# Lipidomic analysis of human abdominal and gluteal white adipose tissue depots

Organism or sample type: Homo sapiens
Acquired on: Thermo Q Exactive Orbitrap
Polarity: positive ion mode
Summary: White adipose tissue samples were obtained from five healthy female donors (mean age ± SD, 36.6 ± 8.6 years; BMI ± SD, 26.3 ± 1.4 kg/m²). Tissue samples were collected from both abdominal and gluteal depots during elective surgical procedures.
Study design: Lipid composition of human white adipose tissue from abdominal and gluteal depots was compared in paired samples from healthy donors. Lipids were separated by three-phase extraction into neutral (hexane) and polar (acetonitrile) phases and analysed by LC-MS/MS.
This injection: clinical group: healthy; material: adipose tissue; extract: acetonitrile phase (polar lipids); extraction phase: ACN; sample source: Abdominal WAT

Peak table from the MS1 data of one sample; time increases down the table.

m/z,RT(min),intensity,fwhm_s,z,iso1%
303.2900,32.24,6.1e4,27,-,-
413.2384,32.24,5.5e4,58,-,-
537.1678,32.24,5.4e4,21,-,-
307.1901,32.24,5.4e4,42,-,-
313.1626,32.24,5.2e4,27,-,-
415.2735,32.28,3.1e5,782,-,-
618.3498,32.28,2.2e5,841,-,-
309.2046,32.28,2.0e5,777,-,-
845.8012,32.28,1.1e5,250,-,-
532.9002,32.28,7.2e4,231,-,-
336.2387,32.28,7.1e4,21,-,-
269.1745,32.28,6.6e4,32,-,-
269.1367,32.28,6.5e4,276,-,-
659.5141,32.28,5.6e4,29,-,-
905.7598,32.28,5.0e4,21,-,-
641.8389,32.33,2.0e5,303,-,-
818.7824,32.33,1.9e5,228,-,-
469.3940,32.33,1.1e5,934,-,-
425.3663,32.33,1.1e5,878,-,-
456.3179,32.33,4.9e4,19,-,-
422.8826,32.37,5.2e5,303,-,-
385.2356,32.37,1.5e5,582,-,-
1022.7448,32.37,8.2e4,202,-,-
546.9157,32.37,7.4e4,303,-,-
835.7729,32.37,7.0e4,72,-,-
687.2035,32.37,6.5e4,16,-,-
750.7948,32.42,2.4e5,247,-,-
391.1080,32.42,1.7e5,697,-,-
557.4463,32.42,9.2e4,868,-,-
336.1293,32.46,3.4e5,721,-,-
505.8642,32.46,2.6e5,1007,-,-
777.8140,32.46,1.6e5,231,-,-
311.2568,32.46,1.3e5,838,-,-
820.7795,32.46,1.2e5,242,-,-
513.4203,32.46,1.1e5,718,-,-
518.8845,32.46,8.2e4,218,-,-
701.2558,32.46,6.3e4,82,-,-
350.9878,32.50,2.1e5,585,-,-
913.7880,32.50,1.0e5,210,-,-
981.7760,32.50,8.1e4,101,-,-
